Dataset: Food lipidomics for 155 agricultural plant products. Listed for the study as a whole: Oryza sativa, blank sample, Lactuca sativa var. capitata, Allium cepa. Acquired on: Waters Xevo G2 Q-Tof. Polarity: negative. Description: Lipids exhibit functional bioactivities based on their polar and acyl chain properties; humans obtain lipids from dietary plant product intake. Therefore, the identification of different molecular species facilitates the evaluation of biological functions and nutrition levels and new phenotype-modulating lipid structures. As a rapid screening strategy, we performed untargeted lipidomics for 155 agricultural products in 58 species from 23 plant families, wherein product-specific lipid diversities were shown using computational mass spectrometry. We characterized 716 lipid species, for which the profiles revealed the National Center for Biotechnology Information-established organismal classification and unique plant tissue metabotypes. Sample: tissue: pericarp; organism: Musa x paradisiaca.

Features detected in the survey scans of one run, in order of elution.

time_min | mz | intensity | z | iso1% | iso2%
2.97 | 320.722 | 4.2e2 | - | - | -
2.97 | 155.875 | 3.3e2 | - | - | -
2.98 | 144.881 | 4.7e2 | - | - | -
2.98 | 162.840 | 4.0e2 | - | - | -
2.98 | 473.327 | 3.9e2 | - | - | -
2.98 | 322.717 | 3.5e2 | - | - | -
2.98 | 159.974 | 2.1e2 | - | - | -
2.98 | 381.171 | 2.0e2 | - | - | -
2.98 | 122.036 | 1.8e2 | - | - | -
2.98 | 281.244 | 6.0e2 | - | - | -
2.98 | 261.991 | 3.8e2 | - | - | -
2.98 | 162.836 | 3.3e2 | - | - | -
2.98 | 720.233 | 3.2e2 | - | - | -
2.98 | 671.462 | 2.5e2 | - | - | -
2.98 | 110.021 | 2.0e2 | - | - | -
2.98 | 255.823 | 6.2e2 | - | - | -
3.00 | 261.894 | 4.5e2 | - | - | -
3.00 | 257.820 | 6.6e2 | - | - | -
3.00 | 115.002 | 3.9e2 | - | - | -
3.01 | 220.840 | 5.6e2 | - | - | -
3.01 | 225.801 | 2.0e2 | - | - | -
3.01 | 697.480 | 1.8e2 | - | - | -
3.01 | 607.416 | 5.2e2 | - | - | -
3.01 | 695.452 | 2.4e2 | - | - | -
3.02 | 160.844 | 3.4e2 | - | - | -
3.02 | 123.056 | 2.7e2 | - | - | -
3.02 | 622.397 | 2.6e2 | - | - | -
3.03 | 617.409 | 2.2e2 | - | - | -
3.04 | 320.712 | 4.0e2 | - | - | -
3.05 | 107.025 | 2.2e2 | - | - | -
3.05 | 201.799 | 1.8e2 | - | - | -
3.06 | 455.351 | 2.8e2 | - | - | -
3.06 | 219.949 | 2.4e2 | - | - | -
3.06 | 142.878 | 2.0e2 | - | - | -
3.06 | 101.933 | 2.8e2 | - | - | -
3.07 | 565.418 | 3.4e2 | - | - | -
3.07 | 297.871 | 3.4e2 | - | - | -
3.08 | 620.427 | 5.7e2 | - | - | -
3.08 | 858.543 | 4.1e2 | - | - | -
3.08 | 609.385 | 4.1e2 | - | - | -
3.08 | 162.837 | 2.7e2 | - | - | -
3.08 | 116.928 | 2.4e2 | - | - | -
3.08 | 255.822 | 7.0e2 | - | - | -
3.08 | 858.561 | 7.9e2 | - | - | -
3.08 | 110.026 | 5.2e2 | - | - | -
3.08 | 322.719 | 3.2e2 | - | - | -
3.08 | 106.043 | 2.2e2 | - | - | -
3.09 | 223.838 | 2.1e2 | - | - | -
3.09 | 695.448 | 1.8e2 | - | - | -
3.09 | 220.845 | 1.9e2 | - | - | -
3.10 | 200.860 | 3.3e2 | - | - | -
3.10 | 144.922 | 4.7e2 | - | - | -
3.10 | 299.866 | 3.0e2 | - | - | -
3.10 | 162.840 | 2.8e2 | - | - | -
3.10 | 859.546 | 2.4e2 | - | - | -
3.10 | 134.034 | 2.3e2 | - | - | -
3.11 | 299.198 | 2.4e2 | - | - | -
3.11 | 134.895 | 2.0e2 | - | - | -
3.12 | 842.552 | 2.0e2 | - | - | -
3.13 | 834.399 | 3.2e2 | - | - | -
3.13 | 136.052 | 1.9e2 | - | - | -
3.13 | 257.820 | 7.8e2 | - | - | -
3.13 | 160.838 | 2.7e2 | - | - | -
3.14 | 636.405 | 6.7e2 | - | - | -
3.14 | 133.015 | 3.4e2 | - | - | -
3.14 | 658.437 | 2.2e2 | - | - | -
3.15 | 593.405 | 7.6e2 | - | - | -
3.15 | 695.471 | 3.0e2 | - | - | -
3.15 | 671.474 | 2.8e2 | - | - | -
3.15 | 744.475 | 2.7e2 | - | - | -
3.16 | 107.025 | 2.0e2 | - | - | -
3.16 | 159.975 | 1.9e2 | - | - | -
3.16 | 297.868 | 1.8e2 | - | - | -
3.16 | 221.841 | 5.8e2 | - | - | -
3.16 | 144.924 | 2.0e2 | - | - | -
3.16 | 736.242 | 1.8e2 | - | - | -
3.17 | 299.202 | 3.6e2 | - | - | -
3.18 | 221.844 | 7.8e2 | - | - | -
3.19 | 322.712 | 6.4e2 | - | - | -
3.19 | 148.052 | 3.1e2 | - | - | -
3.19 | 637.415 | 1.9e2 | - | - | -
3.20 | 531.430 | 3.4e2 | - | - | -
3.20 | 153.868 | 3.0e2 | - | - | -
3.20 | 225.796 | 2.4e2 | - | - | -
3.21 | 697.491 | 3.1e2 | - | - | -
3.21 | 116.928 | 2.0e2 | - | - | -
3.21 | 156.980 | 1.8e2 | - | - | -
3.22 | 952.433 | 2.2e2 | - | - | -
3.22 | 921.470 | 3.5e2 | - | - | -
3.22 | 225.800 | 3.1e2 | - | - | -
3.22 | 951.457 | 2.4e2 | - | - | -
3.23 | 671.461 | 4.5e2 | - | - | -
3.23 | 200.859 | 2.7e2 | - | - | -
3.23 | 261.891 | 1.9e2 | - | - | -
3.23 | 803.466 | 5.9e2 | - | - | -
3.23 | 121.039 | 3.4e2 | - | - | -
3.23 | 123.057 | 3.1e2 | - | - | -
3.23 | 162.837 | 2.3e2 | - | - | -
3.24 | 144.924 | 3.7e2 | - | - | -
3.24 | 191.023 | 1.8e2 | - | - | -
3.25 | 531.363 | 4.4e2 | - | - | -
3.25 | 724.263 | 4.0e2 | - | - | -
3.25 | 804.474 | 2.9e2 | - | - | -
3.25 | 809.458 | 2.2e2 | - | - | -
3.26 | 695.456 | 2.7e2 | - | - | -
3.26 | 818.559 | 1.9e2 | - | - | -
3.27 | 758.287 | 1.8e2 | - | - | -
3.28 | 637.415 | 5.6e2 | - | - | -
3.30 | 299.195 | 4.2e2 | - | - | -
3.30 | 669.403 | 3.7e2 | - | - | -
3.32 | 829.487 | 6.0e2 | - | - | -
3.32 | 101.932 | 2.7e2 | - | - | -
3.34 | 195.812 | 7.4e2 | - | - | -
3.34 | 199.806 | 4.8e2 | - | - | -
3.34 | 669.445 | 2.3e2 | - | - | -
3.35 | 160.842 | 2.4e2 | - | - | -
3.36 | 625.407 | 2.4e2 | - | - | -
3.38 | 660.444 | 6.0e2 | 1 | 56 | -
3.38 | 841.491 | 5.4e2 | - | - | -
3.38 | 663.446 | 3.9e2 | - | - | -
3.40 | 1187.848 | 6.3e2 | 1 | 83 | -
3.40 | 142.884 | 2.9e2 | - | - | -
3.40 | 697.466 | 2.1e2 | - | - | -
3.41 | 665.451 | 3.7e2 | - | - | -
3.41 | 1190.857 | 2.0e2 | - | - | -
3.42 | 322.717 | 3.5e2 | - | - | -
3.42 | 652.459 | 2.1e2 | - | - | -
3.42 | 674.469 | 2.1e2 | - | - | -
3.44 | 712.492 | 7.9e2 | - | - | -
3.45 | 647.452 | 4.3e2 | - | - | -
3.45 | 219.844 | 7.1e2 | - | - | -
3.45 | 608.395 | 3.9e2 | - | - | -
3.45 | 191.022 | 2.6e2 | - | - | -
3.46 | 195.811 | 7.1e2 | - | - | -
3.46 | 144.881 | 4.1e2 | - | - | -
3.46 | 257.819 | 2.6e2 | - | - | -
3.46 | 101.931 | 1.9e2 | - | - | -
3.46 | 286.756 | 1.9e2 | - | - | -
3.47 | 800.554 | 4.4e2 | - | - | -
3.47 | 181.047 | 3.1e2 | - | - | -
3.48 | 199.809 | 6.0e2 | - | - | -
3.49 | 837.493 | 2.1e2 | - | - | -
3.49 | 116.926 | 2.0e2 | - | - | -
3.49 | 697.483 | 1.9e2 | - | - | -
3.49 | 324.711 | 1.8e2 | - | - | -
3.50 | 995.591 | 7.2e2 | - | - | -
3.50 | 1050.579 | 3.3e2 | - | - | -
3.50 | 1021.592 | 3.3e2 | - | - | -
3.54 | 1033.537 | 8.0e2 | - | - | -
3.54 | 320.712 | 3.3e2 | - | - | -
3.56 | 899.496 | 5.1e2 | - | - | -
3.56 | 933.431 | 4.4e2 | - | - | -
3.57 | 101.932 | 5.4e2 | - | - | -
3.58 | 320.719 | 2.5e2 | - | - | -
3.60 | 839.520 | 6.9e2 | 1 | 37 | -
3.60 | 836.535 | 2.4e2 | - | - | -
3.60 | 197.806 | 2.2e2 | - | - | -
3.60 | 133.041 | 2.1e2 | - | - | -
3.61 | 957.577 | 7.7e2 | - | - | -
3.61 | 791.493 | 7.1e2 | 1 | 44 | -
3.61 | 763.508 | 5.6e2 | - | - | -
3.61 | 673.484 | 1.9e2 | - | - | -
3.63 | 696.461 | 8.0e2 | - | - | -
3.63 | 812.492 | 7.9e2 | - | - | -
3.65 | 834.392 | 3.2e2 | - | - | -
3.65 | 320.708 | 2.5e2 | - | - | -
3.67 | 144.880 | 5.9e2 | - | - | -
3.69 | 708.467 | 7.6e2 | - | - | -
3.69 | 1577.993 | 3.4e2 | - | - | -
3.69 | 669.464 | 1.9e2 | - | - | -
3.71 | 934.442 | 7.2e2 | - | - | -
3.71 | 945.583 | 7.2e2 | - | - | -
3.71 | 997.613 | 4.6e2 | - | - | -
3.72 | 798.522 | 6.8e2 | - | - | -
3.72 | 711.477 | 3.6e2 | - | - | -
3.74 | 798.529 | 7.9e2 | - | - | -
3.74 | 107.024 | 2.3e2 | - | - | -
3.75 | 799.548 | 4.4e2 | - | - | -
3.75 | 133.015 | 3.6e2 | - | - | -
3.75 | 832.522 | 2.5e2 | - | - | -
3.77 | 109.041 | 7.6e2 | - | - | -
3.77 | 758.505 | 4.4e2 | - | - | -
3.77 | 142.883 | 3.4e2 | - | - | -
3.77 | 720.498 | 1.8e2 | - | - | -
3.79 | 814.504 | 5.7e2 | - | - | -
3.79 | 841.546 | 3.3e2 | - | - | -
3.79 | 816.519 | 2.0e2 | - | - | -
3.82 | 748.510 | 5.8e2 | - | - | -
3.82 | 1474.007 | 5.4e2 | - | - | -
3.87 | 719.492 | 3.5e2 | - | - | -
3.87 | 320.719 | 3.1e2 | - | - | -
3.89 | 669.458 | 2.2e2 | - | - | -
3.93 | 791.523 | 5.8e2 | - | - | -
3.93 | 148.052 | 4.7e2 | - | - | -
3.93 | 697.491 | 1.9e2 | - | - | -
3.95 | 724.518 | 4.7e2 | - | - | -
3.95 | 148.048 | 3.3e2 | - | - | -
3.97 | 845.555 | 7.6e2 | - | - | -
3.97 | 1492.047 | 4.9e2 | - | - | -
3.97 | 812.539 | 4.8e2 | - | - | -
3.97 | 850.569 | 2.0e2 | - | - | -
3.97 | 1584.119 | 2.0e2 | - | - | -
4.01 | 1496.058 | 5.2e2 | - | - | -
4.01 | 138.020 | 2.0e2 | - | - | -
4.04 | 279.234 | 2.0e2 | - | - | -
4.06 | 134.035 | 3.1e2 | - | - | -
4.09 | 999.634 | 5.0e2 | - | - | -
4.09 | 721.509 | 3.8e2 | - | - | -
4.09 | 320.714 | 2.6e2 | - | - | -
4.09 | 818.528 | 2.2e2 | - | - | -
4.12 | 671.460 | 7.8e2 | - | - | -
4.12 | 790.524 | 6.5e2 | - | - | -
4.12 | 843.560 | 4.4e2 | - | - | -
4.12 | 130.042 | 2.3e2 | - | - | -
4.12 | 766.524 | 2.2e2 | - | - | -
4.14 | 736.513 | 7.7e2 | - | - | -
4.14 | 1004.613 | 6.8e2 | 1 | 84 | -
4.15 | 911.516 | 3.1e2 | - | - | -
4.16 | 774.545 | 2.7e2 | - | - | -
4.17 | 1467.048 | 6.2e2 | - | - | -
4.17 | 299.199 | 4.8e2 | - | - | -
4.17 | 142.880 | 3.9e2 | - | - | -
4.17 | 144.879 | 3.5e2 | - | - | -
4.17 | 133.015 | 3.4e2 | - | - | -
4.17 | 1562.139 | 3.3e2 | - | - | -
4.17 | 137.008 | 2.5e2 | - | - | -
4.17 | 1469.070 | 2.3e2 | - | - | -
4.18 | 1561.113 | 7.8e2 | 1 | 41 | -
4.18 | 1560.101 | 4.8e2 | - | - | -
4.18 | 744.547 | 4.5e2 | - | - | -
4.18 | 778.536 | 3.0e2 | - | - | -
4.20 | 815.431 | 5.3e2 | - | - | -
4.20 | 847.549 | 5.0e2 | - | - | -
4.22 | 1497.077 | 3.7e2 | - | - | -
4.22 | 1452.000 | 2.4e2 | - | - | -
4.24 | 941.617 | 7.9e2 | - | - | -
4.24 | 782.489 | 5.0e2 | 1 | 35 | -
4.24 | 397.374 | 3.2e2 | - | - | -
4.24 | 485.277 | 2.9e2 | - | - | -
4.25 | 697.473 | 7.8e2 | - | - | -
4.27 | 812.586 | 4.7e2 | - | - | -
4.27 | 1013.643 | 2.8e2 | - | - | -
4.27 | 159.973 | 2.3e2 | - | - | -
4.29 | 485.284 | 2.3e2 | - | - | -
4.30 | 1498.101 | 5.9e2 | 1 | 60 | -
4.30 | 691.434 | 2.7e2 | - | - | -
4.32 | 299.204 | 4.9e2 | - | - | -
4.32 | 1551.085 | 3.7e2 | 1 | 44 | -
4.32 | 696.476 | 3.6e2 | - | - | -
4.32 | 917.549 | 3.1e2 | - | - | -
4.32 | 187.944 | 2.6e2 | - | - | -
4.32 | 942.555 | 2.2e2 | - | - | -
4.33 | 896.614 | 6.0e2 | - | - | -
4.33 | 866.570 | 4.2e2 | - | - | -
4.33 | 955.583 | 3.4e2 | - | - | -
4.33 | 1507.113 | 2.2e2 | - | - | -
4.33 | 855.529 | 2.1e2 | - | - | -
4.35 | 754.579 | 5.8e2 | - | - | -
4.35 | 844.583 | 5.6e2 | - | - | -
4.35 | 144.884 | 5.3e2 | - | - | -
4.35 | 849.582 | 3.1e2 | - | - | -
4.35 | 191.021 | 2.9e2 | - | - | -
4.36 | 670.450 | 5.1e2 | - | - | -
4.38 | 832.611 | 6.4e2 | - | - | -
4.38 | 796.570 | 5.8e2 | - | - | -
4.38 | 197.808 | 5.3e2 | - | - | -
4.38 | 123.057 | 2.7e2 | - | - | -
4.39 | 142.882 | 3.9e2 | - | - | -
4.39 | 767.530 | 2.5e2 | - | - | -
4.40 | 134.896 | 1.9e2 | - | - | -
4.41 | 695.470 | 8.1e2 | - | - | -
4.41 | 139.010 | 1.9e2 | - | - | -
4.42 | 845.570 | 7.7e2 | - | - | -
4.42 | 1033.663 | 5.2e2 | - | - | -
4.43 | 1032.670 | 4.7e2 | - | - | -
4.43 | 1027.677 | 3.8e2 | - | - | -
4.46 | 844.592 | 6.7e2 | - | - | -
4.46 | 133.012 | 5.4e2 | - | - | -
4.46 | 796.550 | 4.2e2 | - | - | -
4.46 | 711.908 | 3.7e2 | - | - | -
4.46 | 101.933 | 2.4e2 | - | - | -
4.49 | 182.836 | 2.8e2 | - | - | -
4.53 | 873.607 | 8.1e2 | - | - | -
4.53 | 914.527 | 7.9e2 | - | - | -
4.53 | 868.504 | 4.6e2 | - | - | -
4.53 | 859.606 | 4.5e2 | - | - | -
4.53 | 320.719 | 3.9e2 | - | - | -
4.53 | 899.602 | 3.8e2 | - | - | -
4.53 | 889.539 | 3.0e2 | - | - | -
4.53 | 953.483 | 2.3e2 | - | - | -
4.59 | 825.545 | 6.7e2 | - | - | -
4.59 | 1512.132 | 6.2e2 | - | - | -
4.59 | 775.570 | 3.0e2 | - | - | -
4.59 | 924.512 | 2.1e2 | - | - | -
4.61 | 829.566 | 5.5e2 | - | - | -
4.62 | 1487.096 | 3.4e2 | - | - | -
4.63 | 842.448 | 7.4e2 | - | - | -
4.63 | 696.475 | 5.4e2 | - | - | -
4.63 | 754.529 | 3.0e2 | - | - | -
4.63 | 320.714 | 2.6e2 | - | - | -
4.63 | 1529.127 | 2.5e2 | - | - | -
4.64 | 868.584 | 4.6e2 | 1 | 87 | -
4.64 | 107.023 | 2.6e2 | - | - | -
4.64 | 1529.151 | 2.4e2 | - | - | -
4.64 | 955.615 | 2.3e2 | - | - | -
4.65 | 195.810 | 3.8e2 | - | - | -
4.66 | 822.578 | 4.8e2 | - | - | -
4.66 | 197.806 | 3.8e2 | - | - | -
4.68 | 860.605 | 5.0e2 | - | - | -
4.68 | 872.592 | 3.9e2 | - | - | -
4.68 | 136.052 | 2.6e2 | - | - | -
4.69 | 691.431 | 6.8e2 | - | - | -
4.69 | 599.509 | 5.2e2 | - | - | -
4.69 | 718.921 | 3.8e2 | - | - | -
4.69 | 673.465 | 2.3e2 | - | - | -
4.69 | 848.595 | 6.4e2 | - | - | -
4.69 | 777.554 | 6.2e2 | - | - | -
4.69 | 834.612 | 5.2e2 | - | - | -
4.69 | 798.617 | 4.7e2 | - | - | -
4.69 | 873.598 | 4.3e2 | - | - | -
4.69 | 573.492 | 2.5e2 | - | - | -
4.69 | 836.571 | 2.1e2 | - | - | -
4.69 | 807.592 | 7.9e2 | - | - | -
4.69 | 697.482 | 5.8e2 | - | - | -
4.69 | 857.612 | 4.2e2 | 1 | 33 | -
4.69 | 715.528 | 2.4e2 | - | - | -
4.69 | 485.272 | 2.3e2 | - | - | -
4.69 | 799.573 | 1.8e2 | - | - | -
4.70 | 843.600 | 5.6e2 | - | - | -
4.70 | 944.570 | 3.7e2 | - | - | -
4.70 | 827.519 | 3.6e2 | - | - | -
4.70 | 982.621 | 2.3e2 | - | - | -
4.70 | 571.496 | 8.2e2 | - | - | -
4.70 | 322.720 | 2.8e2 | - | - | -
4.70 | 148.049 | 1.9e2 | - | - | -
4.70 | 191.018 | 1.9e2 | - | - | -
4.71 | 856.635 | 3.6e2 | - | - | -
4.71 | 822.562 | 6.5e2 | - | - | -
4.71 | 801.560 | 6.5e2 | - | - | -
4.71 | 133.012 | 3.3e2 | - | - | -
4.71 | 718.414 | 3.2e2 | 1 | 70 | -
4.72 | 924.626 | 2.5e2 | - | - | -
4.72 | 109.040 | 8.1e2 | - | - | -
4.72 | 698.479 | 5.4e2 | - | - | -
4.72 | 696.465 | 5.1e2 | - | - | -
4.72 | 718.403 | 5.0e2 | - | - | -
4.72 | 898.583 | 4.8e2 | - | - | -
4.72 | 778.574 | 4.4e2 | - | - | -
4.72 | 714.508 | 4.0e2 | - | - | -
4.72 | 142.882 | 3.8e2 | - | - | -
4.72 | 983.646 | 3.7e2 | - | - | -
4.72 | 1423.834 | 2.0e2 | - | - | -
4.73 | 944.590 | 6.5e2 | - | - | -
4.73 | 320.713 | 4.8e2 | - | - | -
4.73 | 982.643 | 3.0e2 | - | - | -
4.74 | 783.606 | 6.3e2 | - | - | -
4.74 | 694.451 | 3.4e2 | - | - | -
4.74 | 106.040 | 2.5e2 | - | - | -
4.74 | 769.397 | 2.0e2 | - | - | -
4.74 | 842.596 | 7.4e2 | - | - | -
4.74 | 873.590 | 3.0e2 | - | - | -
4.75 | 696.485 | 5.8e2 | - | - | -
4.75 | 805.580 | 2.2e2 | - | - | -
4.75 | 880.585 | 8.0e2 | 1 | 43 | -
4.75 | 833.586 | 3.0e2 | - | - | -
4.75 | 711.397 | 6.1e2 | 2 | 50 | -
4.75 | 219.847 | 3.0e2 | - | - | -
4.75 | 485.280 | 2.7e2 | - | - | -
4.75 | 867.631 | 2.3e2 | - | - | -
4.76 | 673.485 | 4.8e2 | - | - | -
4.76 | 531.449 | 3.2e2 | - | - | -
4.76 | 943.613 | 7.1e2 | - | - | -
4.76 | 159.974 | 6.2e2 | - | - | -
4.76 | 734.456 | 2.7e2 | - | - | -
4.77 | 800.550 | 6.1e2 | - | - | -
4.77 | 880.558 | 5.4e2 | - | - | -
4.77 | 944.595 | 3.2e2 | - | - | -
4.77 | 1437.818 | 2.1e2 | - | - | -
4.77 | 803.558 | 7.8e2 | - | - | -
4.77 | 694.446 | 6.3e2 | - | - | -
4.77 | 718.411 | 4.0e2 | - | - | -
4.77 | 732.443 | 3.1e2 | - | - | -
4.77 | 842.596 | 3.0e2 | - | - | -
4.77 | 130.042 | 2.4e2 | - | - | -
4.77 | 932.544 | 1.8e2 | - | - | -
4.78 | 673.473 | 4.5e2 | - | - | -
4.78 | 918.610 | 4.0e2 | - | - | -
4.78 | 694.459 | 3.7e2 | - | - | -
4.78 | 995.691 | 2.9e2 | - | - | -
4.78 | 896.608 | 4.0e2 | - | - | -
4.78 | 121.041 | 2.7e2 | - | - | -
4.78 | 187.943 | 2.4e2 | - | - | -
4.79 | 783.635 | 3.7e2 | - | - | -
4.79 | 627.456 | 2.1e2 | - | - | -
4.79 | 899.659 | 2.7e2 | - | - | -
4.79 | 150.067 | 1.9e2 | - | - | -
4.79 | 286.756 | 1.8e2 | - | - | -
4.80 | 195.812 | 5.4e2 | - | - | -
4.80 | 1585.194 | 3.3e2 | - | - | -
4.80 | 485.288 | 2.4e2 | - | - | -
